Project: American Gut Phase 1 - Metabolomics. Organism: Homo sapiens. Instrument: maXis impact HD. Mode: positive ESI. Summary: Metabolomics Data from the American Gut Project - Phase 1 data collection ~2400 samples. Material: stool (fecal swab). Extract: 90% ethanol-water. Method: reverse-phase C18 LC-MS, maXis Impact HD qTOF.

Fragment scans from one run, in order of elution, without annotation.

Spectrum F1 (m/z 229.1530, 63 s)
{"m_z": [82.0652, 86.0600, 105.9363, 114.9509, 126.0888, 133.0297, 133.9618, 149.0604, 152.9835, 165.0533, 182.9730, 184.1253, 186.0140, 186.9522, 187.9496, 203.9959, 210.0724, 210.1062, 211.0622, 211.9024, 222.9466, 229.1541],
 "intensity": [8, 6, 7, 7, 5, 5, 5, 8, 6, 6, 6, 6, 8, 8, 8, 7, 7, 6, 9, 6, 6, 100]}

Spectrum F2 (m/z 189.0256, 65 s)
{"m_z": [84.0830, 106.0453, 113.0062, 114.0526, 115.0512, 121.9621, 123.9616, 130.0612, 132.0990, 144.9767, 147.9367, 153.0938, 161.0006, 161.0590, 163.9386, 166.0602, 171.1006, 174.1324, 175.1196, 179.0688, 182.9522, 189.0242],
 "intensity": [5, 6, 7, 6, 16, 7, 8, 7, 17, 8, 9, 6, 8, 7, 6, 6, 6, 5, 5, 7, 7, 100]}

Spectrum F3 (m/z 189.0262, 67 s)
{"m_z": [79.0501, 97.9656, 110.0303, 113.9656, 121.9635, 129.9568, 130.0854, 132.0991, 136.0471, 143.1152, 144.9811, 147.0114, 155.0537, 158.0479, 170.0574, 171.0635, 181.9473, 189.0238],
 "intensity": [6, 7, 8, 9, 15, 5, 5, 17, 6, 6, 5, 7, 7, 8, 6, 13, 5, 100]}

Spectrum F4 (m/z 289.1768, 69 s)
{"m_z": [126.0899, 128.0730, 139.0021, 144.1001, 154.0873, 155.0898, 157.1091, 160.9999, 172.9314, 178.9784, 190.0771, 209.0150, 215.1235, 217.0116, 227.1991, 231.9644, 232.1087, 244.0641, 259.2003, 273.0965, 274.9719, 289.1740],
 "intensity": [20, 8, 5, 64, 13, 5, 7, 5, 7, 5, 6, 5, 5, 5, 7, 6, 11, 7, 8, 5, 5, 100]}

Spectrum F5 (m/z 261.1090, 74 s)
{"m_z": [84.0795, 121.0629, 132.1004, 136.0791, 138.9830, 152.0374, 154.9402, 159.0314, 161.0532, 173.0737, 185.0726, 188.0426, 190.0929, 213.0801, 232.0970, 237.0916, 238.9675, 242.0733, 245.0928, 245.1321],
 "intensity": [57, 55, 100, 77, 52, 52, 62, 80, 72, 50, 50, 65, 40, 45, 52, 50, 100, 70, 70, 70]}

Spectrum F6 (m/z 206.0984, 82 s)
{"m_z": [76.0399, 81.0678, 99.0411, 114.9644, 117.0525, 118.0666, 120.0792, 132.0833, 143.0776, 144.0337, 144.0810, 146.0587, 147.0541, 147.1127, 159.0910, 159.9318, 159.9720, 160.0260, 170.0613, 171.0638, 188.0708, 189.0743],
 "intensity": [5, 4, 4, 3, 4, 6, 3, 6, 9, 3, 9, 39, 6, 4, 5, 2, 5, 3, 3, 4, 100, 18]}

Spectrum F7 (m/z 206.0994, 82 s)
{"m_z": [117.0571, 118.0635, 119.0491, 125.9855, 130.0652, 132.0419, 132.0786, 143.0720, 144.0759, 146.0595, 147.0615, 159.0908, 169.0887, 170.0552, 173.0304, 176.9877, 182.9844, 188.0690, 189.0731, 190.0749],
 "intensity": [3, 7, 2, 3, 4, 2, 8, 4, 6, 25, 9, 7, 3, 4, 3, 6, 2, 100, 10, 4]}

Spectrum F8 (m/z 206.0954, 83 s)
{"m_z": [117.0568, 118.0644, 126.9666, 130.0609, 132.0788, 142.0618, 143.0721, 144.0787, 145.0847, 146.0574, 157.1094, 159.0947, 160.0746, 170.0588, 171.0621, 188.0693, 189.0716, 199.0280],
 "intensity": [2, 18, 2, 3, 6, 5, 6, 14, 2, 32, 3, 6, 3, 4, 5, 100, 13, 2]}

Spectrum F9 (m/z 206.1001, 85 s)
{"m_z": [118.0630, 132.0780, 143.0703, 144.0833, 146.0579, 147.0558, 159.0886, 170.0599, 188.0693, 189.0714, 206.0961],
 "intensity": [11, 5, 7, 5, 47, 3, 9, 5, 100, 9, 3]}

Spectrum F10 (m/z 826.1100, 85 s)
{"m_z": [146.0581, 170.0611, 181.0487, 188.0699, 190.0766, 205.0942, 210.9176, 291.9347, 326.8540, 352.9964, 370.9445, 371.9799, 437.0190, 476.9137, 477.9847, 537.6035, 540.0098, 558.0112, 607.9509, 622.0287, 623.0391, 739.0399],
 "intensity": [18, 8, 17, 41, 8, 44, 8, 8, 8, 8, 9, 9, 8, 8, 8, 11, 10, 17, 9, 100, 19, 10]}

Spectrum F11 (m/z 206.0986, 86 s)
{"m_z": [115.0520, 117.0565, 118.0637, 119.0669, 130.0662, 131.0686, 132.0793, 142.0648, 143.0710, 144.0787, 146.0589, 147.0618, 156.0654, 159.0928, 162.0399, 170.0591, 188.0686, 189.0716],
 "intensity": [6, 3, 15, 2, 2, 2, 8, 8, 11, 15, 42, 3, 2, 13, 2, 15, 100, 15]}

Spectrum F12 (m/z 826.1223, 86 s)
{"m_z": [126.0477, 146.0594, 185.9471, 188.0786, 204.1162, 205.0979, 230.9532, 248.9132, 328.9584, 332.1555, 335.9503, 372.9436, 437.0462, 475.9953, 540.0016, 558.0377, 559.9949, 599.1931, 613.0353, 622.0340, 623.0369, 699.5869],
 "intensity": [5, 7, 5, 17, 6, 36, 8, 5, 5, 9, 6, 6, 5, 8, 5, 7, 6, 20, 6, 100, 30, 6]}

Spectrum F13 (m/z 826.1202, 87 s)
{"m_z": [151.1495, 160.0728, 188.0730, 205.0943, 206.0889, 235.0823, 260.0089, 285.9528, 325.0583, 393.9504, 413.9889, 415.9721, 452.8645, 475.9938, 507.1170, 528.5342, 540.0013, 559.0203, 622.0292, 623.0368, 689.6626, 718.6408],
 "intensity": [4, 5, 28, 15, 7, 6, 4, 5, 4, 9, 4, 4, 6, 6, 4, 4, 11, 5, 100, 12, 4, 4]}

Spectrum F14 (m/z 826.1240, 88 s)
{"m_z": [188.0690, 189.0750, 205.0975, 206.1010, 227.0817, 272.0439, 289.9470, 336.9966, 337.0798, 393.9742, 409.1395, 444.1617, 476.0429, 524.9882, 539.9954, 541.9765, 590.0051, 609.4936, 609.5500, 622.0283, 623.0255, 713.3885],
 "intensity": [7, 4, 30, 7, 5, 4, 7, 3, 3, 3, 4, 3, 5, 3, 7, 6, 4, 4, 3, 100, 15, 4]}

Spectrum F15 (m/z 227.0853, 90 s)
{"m_z": [112.0404, 126.0560, 127.0605, 127.9703, 128.0528, 136.0738, 142.9347, 143.9355, 145.9295, 149.0571, 153.0633, 163.9427, 170.0275, 181.9384, 182.1131, 184.9736, 185.9840, 192.0497, 204.9636, 208.0879, 212.0533, 224.0163],
 "intensity": [19, 100, 19, 23, 20, 20, 19, 30, 52, 28, 38, 20, 22, 22, 39, 31, 28, 32, 28, 21, 42, 32]}

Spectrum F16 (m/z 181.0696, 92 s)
{"m_z": [86.0924, 97.9671, 113.9582, 124.0495, 139.9589, 141.9507, 154.0127, 159.9653, 169.9392, 181.0723],
 "intensity": [7, 6, 5, 26, 14, 6, 4, 5, 9, 100]}

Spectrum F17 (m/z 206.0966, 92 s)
{"m_z": [118.0630, 132.0797, 143.0724, 144.0786, 146.0589, 147.0662, 159.0917, 170.0577, 188.0688, 189.0717],
 "intensity": [8, 9, 5, 14, 37, 2, 11, 3, 100, 14]}

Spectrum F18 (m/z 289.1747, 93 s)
{"m_z": [83.0441, 101.0581, 105.0647, 122.0569, 129.0983, 132.0634, 136.1190, 152.0705, 158.0037, 171.9555, 181.0404, 189.1182, 199.0659, 200.1507, 219.1309, 237.9072, 253.1634, 261.0090, 266.0315, 276.8150, 285.0303, 289.1727],
 "intensity": [7, 15, 9, 9, 8, 7, 7, 14, 7, 10, 8, 8, 7, 9, 7, 10, 10, 12, 8, 7, 7, 100]}

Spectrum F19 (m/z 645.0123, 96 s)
{"m_z": [202.1080, 206.9616, 238.9847, 257.0778, 336.0698, 340.8830, 369.1535, 371.3931, 409.9460, 415.9491, 422.1175, 427.1310, 445.8693, 459.1235, 474.8813, 515.5673, 580.6957, 599.9653, 613.1214, 632.9645, 641.4914, 645.0176],
 "intensity": [75, 67, 58, 58, 64, 67, 67, 56, 83, 72, 56, 67, 64, 94, 100, 67, 56, 72, 58, 64, 58, 67]}

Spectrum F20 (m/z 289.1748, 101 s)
{"m_z": [89.0701, 101.0449, 113.0375, 117.0535, 129.0537, 132.1030, 140.0094, 144.1011, 162.0650, 164.0672, 188.0649, 189.1211, 209.0288, 218.0805, 222.0459, 227.1182, 235.8797, 270.0723, 271.9922, 272.1687, 278.9854, 289.1732],
 "intensity": [6, 5, 4, 5, 6, 5, 5, 5, 5, 5, 5, 6, 5, 4, 6, 5, 8, 4, 5, 5, 6, 100]}

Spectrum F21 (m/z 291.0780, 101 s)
{"m_z": [101.0539, 110.0833, 132.0709, 132.9929, 144.0986, 144.9562, 149.0089, 165.1041, 177.0693, 189.1109, 195.0556, 202.9213, 210.0715, 218.0368, 227.0434, 231.0794, 249.0387, 271.2016, 277.1550, 289.0918, 289.1748, 291.0805],
 "intensity": [5, 4, 6, 5, 4, 5, 5, 6, 6, 5, 6, 4, 5, 9, 4, 4, 6, 5, 5, 35, 100, 21]}

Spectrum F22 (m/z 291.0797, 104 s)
{"m_z": [86.0936, 96.0429, 101.0604, 132.0661, 145.0134, 152.0827, 159.0273, 189.1159, 190.1250, 215.0593, 221.0680, 230.0576, 231.0874, 232.0905, 247.0842, 248.0812, 250.9677, 276.1219, 288.9725, 289.0879, 289.1772, 291.0800],
 "intensity": [6, 9, 12, 6, 10, 8, 9, 5, 6, 7, 6, 6, 14, 6, 6, 6, 6, 8, 6, 92, 93, 100]}

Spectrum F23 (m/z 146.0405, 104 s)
{"m_z": [74.9488, 91.0232, 95.0199, 100.0744, 100.9591, 114.9686, 117.0362, 121.9629, 124.0265, 126.0418, 132.0428, 133.0281, 133.9572, 146.0404],
 "intensity": [5, 12, 10, 7, 11, 7, 17, 5, 31, 24, 16, 22, 12, 100]}

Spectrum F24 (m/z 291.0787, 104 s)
{"m_z": [84.0419, 101.0565, 102.0622, 116.0731, 126.0862, 144.1024, 153.0679, 176.0675, 182.0797, 189.0466, 202.0232, 203.0566, 221.0682, 231.0847, 247.1039, 265.0916, 268.1205, 268.8937, 289.0193, 289.0888, 289.1722, 291.0823],
 "intensity": [4, 3, 5, 4, 5, 3, 4, 8, 3, 3, 3, 6, 5, 4, 4, 3, 4, 4, 3, 100, 58, 88]}

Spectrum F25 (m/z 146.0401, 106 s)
{"m_z": [100.9930, 105.0255, 107.0176, 113.0319, 114.0703, 115.0062, 117.0370, 124.0265, 126.0434, 133.0131, 133.0307, 142.9519, 143.0058, 146.0403],
 "intensity": [17, 11, 15, 20, 15, 11, 26, 14, 73, 31, 12, 9, 10, 100]}

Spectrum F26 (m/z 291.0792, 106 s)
{"m_z": [115.0577, 132.0620, 134.0561, 145.0137, 153.0550, 159.0323, 163.0700, 171.0667, 188.0731, 203.0598, 219.0343, 230.0492, 235.0655, 247.0847, 251.0697, 265.0936, 273.0906, 275.1076, 289.0311, 289.0873, 289.1711, 291.0808],
 "intensity": [4, 4, 4, 3, 4, 4, 3, 4, 4, 4, 3, 4, 4, 5, 7, 7, 3, 6, 6, 100, 53, 100]}

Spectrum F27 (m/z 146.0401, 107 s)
{"m_z": [103.0413, 104.0243, 105.0096, 113.0343, 114.9657, 115.0030, 117.0588, 123.9605, 124.0266, 126.0416, 131.9613, 132.9588, 133.0158, 133.0363, 135.9390, 146.0401],
 "intensity": [11, 8, 10, 37, 8, 6, 7, 9, 10, 25, 8, 7, 5, 36, 8, 100]}

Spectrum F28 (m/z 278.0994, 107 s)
{"m_z": [110.0711, 119.0328, 120.8915, 136.0594, 145.0184, 152.0048, 162.0389, 188.0669, 217.1051, 225.0114, 231.1111, 235.1455, 243.0912, 250.0412, 259.1488, 260.0453, 260.1277, 263.1113, 269.0797, 276.0702, 276.1114, 276.2079],
 "intensity": [8, 5, 5, 8, 5, 7, 5, 8, 6, 5, 4, 6, 5, 5, 6, 4, 5, 4, 5, 6, 100, 5]}

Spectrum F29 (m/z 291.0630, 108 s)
{"m_z": [133.0218, 150.0559, 152.0712, 159.0306, 161.0785, 188.1045, 189.0444, 195.0591, 201.1187, 221.0730, 231.0789, 235.0488, 237.0388, 242.0722, 242.1211, 245.1266, 247.1072, 249.0406, 257.0873, 265.0871, 289.0906, 289.1735],
 "intensity": [8, 11, 8, 19, 7, 8, 16, 9, 8, 9, 16, 7, 9, 7, 10, 13, 18, 16, 9, 10, 100, 33]}

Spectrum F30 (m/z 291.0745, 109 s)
{"m_z": [81.0325, 85.0641, 133.0164, 136.0722, 161.9996, 166.9580, 172.0815, 177.0428, 178.0421, 182.0828, 192.0094, 195.0491, 221.0611, 231.0852, 232.0861, 232.1402, 247.0637, 250.1261, 251.0801, 273.0765, 288.9218, 289.0898],
 "intensity": [5, 4, 6, 5, 4, 5, 5, 5, 4, 8, 6, 6, 6, 10, 4, 5, 4, 8, 4, 5, 4, 100]}

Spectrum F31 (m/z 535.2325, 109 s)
{"m_z": [114.1019, 130.0841, 136.0576, 140.0114, 140.0721, 147.0695, 210.0782, 247.0377, 251.0477, 252.9305, 261.1311, 288.0567, 297.0906, 298.0953, 299.0976, 303.0757, 305.0508, 305.0757, 379.0281, 492.2643, 495.1827, 503.2133],
 "intensity": [8, 3, 3, 3, 3, 3, 3, 2, 4, 3, 12, 3, 100, 13, 4, 2, 4, 3, 3, 2, 3, 3]}

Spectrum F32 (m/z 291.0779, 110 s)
{"m_z": [115.0035, 116.9612, 145.0153, 165.0539, 182.0791, 189.0405, 195.0504, 202.1137, 207.0544, 221.0575, 227.1996, 231.0818, 233.0755, 246.1474, 247.0859, 249.0316, 265.0949, 273.1248, 289.0859, 289.1553, 289.1771, 291.0796],
 "intensity": [5, 5, 5, 5, 4, 7, 5, 3, 7, 6, 4, 13, 6, 3, 5, 6, 7, 7, 100, 3, 4, 96]}

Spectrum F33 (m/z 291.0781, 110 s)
{"m_z": [96.0406, 115.0054, 133.0171, 145.0110, 159.0311, 161.0072, 177.0402, 178.9996, 180.0922, 189.0434, 203.0556, 221.0688, 225.1580, 227.2017, 245.1310, 247.0866, 274.1407, 288.0699, 289.0879, 289.1622, 289.2239, 291.0814],
 "intensity": [3, 4, 4, 4, 3, 3, 4, 4, 3, 3, 4, 8, 3, 3, 4, 4, 4, 3, 100, 4, 3, 94]}

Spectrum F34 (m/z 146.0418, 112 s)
{"m_z": [84.0778, 88.9858, 98.9709, 100.9426, 105.0107, 113.0366, 117.0364, 117.9335, 119.0336, 120.0225, 121.9607, 123.9601, 124.0173, 126.0404, 132.0414, 133.0154, 133.0327, 134.0177, 141.0506, 146.0408],
 "intensity": [12, 8, 7, 7, 10, 9, 16, 6, 11, 10, 8, 7, 10, 41, 9, 10, 18, 8, 9, 100]}

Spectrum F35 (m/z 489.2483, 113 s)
{"m_z": [84.0798, 113.0663, 179.0702, 185.1547, 198.1089, 219.0835, 221.0620, 237.0145, 254.0181, 256.1118, 257.1172, 259.9712, 299.1087, 323.0981, 389.1832, 396.0931, 404.9784, 424.0262, 432.8866, 454.1239, 486.9672, 487.2566],
 "intensity": [10, 9, 7, 10, 8, 7, 10, 8, 10, 100, 24, 9, 7, 7, 9, 11, 7, 9, 9, 12, 8, 12]}

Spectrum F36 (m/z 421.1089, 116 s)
{"m_z": [111.0724, 170.0846, 186.7776, 187.9912, 229.1424, 248.0856, 271.0723, 288.1367, 315.0553, 360.1256, 364.1680, 376.1578, 389.1115, 394.0986, 401.0996, 401.1700, 404.2096, 419.1473, 419.1955, 419.2278, 419.2974, 421.1104],
 "intensity": [8, 5, 6, 9, 5, 7, 5, 5, 5, 6, 7, 9, 5, 5, 7, 6, 8, 11, 8, 14, 7, 100]}

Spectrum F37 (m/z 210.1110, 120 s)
{"m_z": [90.0589, 103.0730, 115.0521, 118.0462, 122.0050, 133.0785, 135.0420, 144.9580, 149.1165, 153.1347, 155.9698, 163.0555, 165.1024, 177.0440, 210.1139],
 "intensity": [5, 6, 4, 4, 4, 4, 5, 5, 4, 4, 6, 6, 4, 6, 100]}

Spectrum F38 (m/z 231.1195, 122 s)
{"m_z": [86.0947, 95.0540, 109.0980, 122.0713, 125.0212, 134.0594, 135.0811, 136.0745, 144.0617, 159.0475, 172.9564, 174.0999, 177.0807, 181.0388, 189.0355, 196.1706, 211.1218, 212.0980, 213.1069, 231.1184],
 "intensity": [9, 8, 14, 11, 11, 7, 6, 10, 7, 12, 10, 11, 10, 7, 11, 12, 5, 6, 7, 100]}

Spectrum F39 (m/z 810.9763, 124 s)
{"m_z": [129.0743, 138.0526, 168.0614, 170.0799, 186.0718, 188.0901, 200.0543, 218.0659, 243.0495, 391.1361, 493.1261, 505.1402, 513.2499, 514.6802, 557.0667, 566.8745, 580.0917, 608.2314, 627.2231, 627.3331, 705.6722, 808.8508],
 "intensity": [11, 27, 16, 53, 10, 100, 30, 24, 10, 10, 10, 11, 10, 12, 14, 14, 11, 21, 12, 10, 12, 13]}

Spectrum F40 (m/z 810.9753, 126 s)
{"m_z": [111.0442, 126.0541, 128.0690, 138.0535, 139.0608, 146.0814, 168.0643, 170.0801, 171.0855, 188.0903, 189.0942, 200.0546, 204.0833, 218.0651, 236.0761, 403.1472, 405.1441, 421.1463, 423.1607, 608.2278, 609.2323, 810.9698],
 "intensity": [7, 20, 13, 42, 4, 6, 21, 45, 8, 100, 7, 5, 17, 12, 4, 4, 10, 11, 7, 31, 9, 8]}

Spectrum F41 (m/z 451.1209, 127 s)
{"m_z": [81.0461, 111.0425, 120.0801, 140.0467, 159.0815, 167.0078, 181.0493, 185.1252, 207.0856, 215.0963, 285.0512, 305.0955, 331.1670, 360.1348, 371.1642, 373.1720, 407.1725, 417.2189, 421.1069, 449.1729, 449.2205, 451.1225],
 "intensity": [6, 7, 6, 5, 5, 6, 6, 6, 7, 6, 5, 5, 5, 5, 6, 5, 5, 5, 7, 8, 9, 100]}

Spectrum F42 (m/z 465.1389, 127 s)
{"m_z": [109.1009, 140.0613, 158.0603, 170.0161, 181.1160, 192.7805, 247.1194, 262.0815, 265.0961, 272.0764, 275.2017, 284.1745, 300.1118, 315.0531, 317.1078, 343.6719, 373.1895, 462.2003, 462.2356, 463.1517, 463.2194, 465.1396],
 "intensity": [15, 10, 9, 11, 11, 11, 11, 10, 13, 13, 10, 8, 8, 8, 9, 11, 9, 10, 16, 10, 19, 100]}

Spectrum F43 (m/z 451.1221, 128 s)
{"m_z": [122.0701, 139.0592, 144.9285, 147.1126, 151.0882, 154.0830, 173.0656, 212.0383, 227.0330, 234.1090, 245.1204, 289.1096, 309.9951, 331.1724, 343.0849, 379.1100, 391.1512, 407.0707, 423.2109, 449.1372, 449.2274, 451.1204],
 "intensity": [7, 12, 7, 10, 9, 12, 8, 7, 9, 8, 7, 8, 8, 10, 8, 8, 7, 9, 7, 9, 15, 100]}

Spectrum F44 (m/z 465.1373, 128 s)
{"m_z": [81.0663, 129.1016, 137.0555, 145.0773, 151.1465, 153.1793, 161.0683, 185.1067, 199.0970, 232.0974, 275.1588, 283.1100, 329.0184, 339.1576, 362.1629, 364.1490, 385.0887, 403.1512, 450.1497, 462.2261, 463.2209, 465.1364],
 "intensity": [8, 8, 8, 10, 8, 11, 12, 8, 8, 11, 9, 11, 8, 8, 10, 9, 10, 10, 9, 9, 12, 100]}

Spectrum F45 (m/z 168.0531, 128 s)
{"m_z": [81.0507, 84.9570, 100.9476, 107.0847, 113.0339, 115.0090, 117.0431, 123.0855, 126.0403, 126.9719, 138.0434, 139.0513, 142.9557, 145.0118, 146.0400, 147.0356, 148.0555, 149.0661, 158.9811, 162.0078, 163.0267, 168.0531],
 "intensity": [2, 3, 3, 3, 5, 2, 3, 3, 6, 2, 2, 16, 2, 3, 3, 6, 7, 2, 2, 2, 2, 100]}

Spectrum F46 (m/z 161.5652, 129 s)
{"m_z": [88.9791, 100.0284, 100.9907, 104.0319, 105.0281, 113.0344, 117.0396, 119.0013, 124.9890, 126.0439, 127.0436, 131.0288, 135.0452, 139.0283, 139.0510, 140.9781, 145.0148, 145.0756, 147.8550, 148.0518, 149.0515, 150.0515],
 "intensity": [5, 6, 24, 12, 7, 22, 11, 12, 8, 57, 7, 8, 7, 6, 100, 8, 11, 10, 10, 8, 5, 6]}

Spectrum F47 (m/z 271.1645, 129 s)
{"m_z": [79.0513, 80.0491, 96.0782, 108.0737, 125.9794, 126.0904, 127.0877, 134.0260, 136.0720, 137.1313, 161.0636, 165.0518, 167.0912, 178.0882, 189.0182, 189.0349, 190.0920, 225.1232, 237.0694, 261.1006, 268.8956, 271.1624],
 "intensity": [3, 4, 4, 4, 4, 4, 4, 3, 6, 4, 4, 3, 4, 3, 3, 4, 3, 4, 4, 5, 3, 100]}

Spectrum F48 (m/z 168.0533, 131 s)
{"m_z": [98.0237, 100.9899, 104.0283, 113.0351, 115.0079, 117.0370, 122.0946, 126.0424, 132.0449, 133.0169, 135.0487, 136.0505, 138.0609, 139.0513, 145.0156, 146.0197, 146.0374, 147.0361, 148.0547, 155.0497, 163.0224, 168.0530],
 "intensity": [1, 1, 4, 2, 1, 5, 1, 14, 1, 3, 3, 2, 1, 25, 3, 1, 2, 2, 3, 3, 3, 100]}

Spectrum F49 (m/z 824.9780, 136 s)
{"m_z": [126.0507, 128.0722, 138.0532, 139.0560, 146.0764, 150.0548, 168.0638, 170.0790, 171.0838, 188.0888, 190.0126, 200.0501, 204.0828, 210.0749, 218.0594, 344.1883, 405.1400, 421.1380, 507.2090, 581.6896, 608.2303, 824.9782],
 "intensity": [15, 35, 31, 16, 11, 9, 33, 100, 16, 75, 8, 16, 10, 11, 15, 8, 13, 16, 8, 9, 26, 14]}

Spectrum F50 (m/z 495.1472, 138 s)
{"m_z": [158.1133, 180.0973, 194.0731, 265.1052, 287.1475, 318.1327, 331.1627, 332.1842, 336.1552, 337.2145, 341.1699, 375.1935, 376.2025, 400.1612, 415.1829, 434.1322, 443.1518, 469.2499, 492.1558, 492.2236, 493.1677, 495.1498],
 "intensity": [3, 15, 2, 3, 3, 2, 3, 3, 3, 3, 3, 7, 4, 3, 3, 2, 2, 2, 5, 6, 5, 100]}

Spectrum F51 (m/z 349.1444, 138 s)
{"m_z": [135.0365, 158.1156, 159.0775, 164.0296, 190.0897, 190.1384, 211.0673, 221.1282, 247.0877, 261.1250, 269.1202, 269.1927, 271.1000, 275.1098, 288.1308, 291.1410, 304.1185, 325.6546, 330.0934, 330.1462, 347.1607, 349.1452],
 "intensity": [7, 10, 6, 6, 7, 6, 6, 7, 7, 16, 6, 7, 6, 11, 9, 23, 9, 7, 9, 6, 12, 100]}

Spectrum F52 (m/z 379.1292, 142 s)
{"m_z": [145.0146, 177.0410, 189.0422, 207.0507, 233.0678, 251.0785, 277.0944, 319.1345, 320.1389, 321.1211, 377.1401, 379.1291],
 "intensity": [3, 2, 4, 4, 6, 2, 5, 20, 4, 3, 100, 50]}

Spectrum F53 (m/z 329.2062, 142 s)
{"m_z": [87.0423, 89.0579, 90.0616, 133.0842, 134.0874, 177.1109, 178.1138, 195.1219, 221.1373, 239.1481, 283.1732, 327.2003, 329.2061],
 "intensity": [3, 100, 6, 98, 12, 40, 6, 3, 9, 9, 9, 96, 4]}

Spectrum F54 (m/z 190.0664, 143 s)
{"m_z": [83.0388, 100.9905, 117.0369, 121.0960, 126.0427, 128.0445, 139.0505, 140.0526, 144.0427, 145.0149, 145.0460, 146.0391, 146.0574, 148.0559, 148.9558, 152.0690, 161.0636, 162.0593, 165.9823, 167.9711, 168.0537, 190.0667],
 "intensity": [1, 1, 1, 1, 9, 1, 14, 1, 5, 2, 2, 4, 2, 5, 1, 1, 38, 1, 1, 1, 7, 100]}

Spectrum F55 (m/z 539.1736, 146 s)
{"m_z": [81.0315, 198.1149, 231.1106, 237.1443, 251.1007, 262.1108, 263.1023, 265.1036, 281.1441, 283.1093, 287.1437, 310.1209, 314.1792, 325.1318, 329.1047, 339.1242, 419.2246, 439.2356, 440.2184, 483.1574, 537.2324, 539.1741],
 "intensity": [2, 1, 2, 1, 2, 2, 1, 2, 2, 2, 2, 1, 1, 2, 1, 2, 11, 4, 1, 1, 2, 100]}

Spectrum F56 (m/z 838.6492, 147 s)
{"m_z": [109.0261, 126.0543, 128.0693, 138.0542, 146.0776, 150.0533, 168.0649, 170.0791, 171.0804, 188.0895, 210.0755, 212.0878, 218.0636, 228.0852, 236.0745, 246.0947, 405.1570, 433.1866, 463.1659, 464.1624, 608.2218, 650.2433],
 "intensity": [8, 29, 39, 47, 16, 9, 17, 61, 16, 100, 13, 9, 17, 11, 9, 13, 10, 13, 23, 10, 13, 32]}

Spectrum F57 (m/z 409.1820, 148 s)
{"m_z": [107.0837, 127.0038, 129.0707, 161.0440, 188.1439, 189.0383, 207.0514, 208.1095, 220.1108, 229.1195, 245.1146, 265.1647, 277.1021, 293.1130, 317.9333, 318.0474, 319.1273, 350.1549, 365.1729, 407.0882, 407.1889, 409.1834],
 "intensity": [1, 1, 2, 1, 1, 1, 1, 1, 1, 2, 1, 1, 1, 1, 1, 1, 1, 1, 2, 2, 14, 100]}

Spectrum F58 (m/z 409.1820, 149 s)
{"m_z": [86.0942, 349.1824, 350.1885, 407.1873, 409.1825],
 "intensity": [2, 5, 1, 62, 100]}

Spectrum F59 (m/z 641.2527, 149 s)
{"m_z": [89.0578, 133.0847, 156.0102, 177.1107, 221.1361, 271.0298, 272.0345, 371.2268, 372.2299, 373.2342],
 "intensity": [19, 27, 14, 12, 3, 16, 2, 100, 16, 3]}

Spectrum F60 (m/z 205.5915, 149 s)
{"m_z": [100.9893, 117.0370, 126.0412, 127.0435, 139.0498, 140.0490, 141.8157, 145.0154, 148.0401, 148.0509, 152.0576, 161.0645, 162.0621, 163.0272, 174.0695, 181.0377, 182.0459, 183.0765, 189.0420, 203.0613],
 "intensity": [3, 4, 6, 4, 17, 3, 5, 18, 3, 3, 11, 80, 4, 25, 6, 4, 3, 100, 24, 5]}
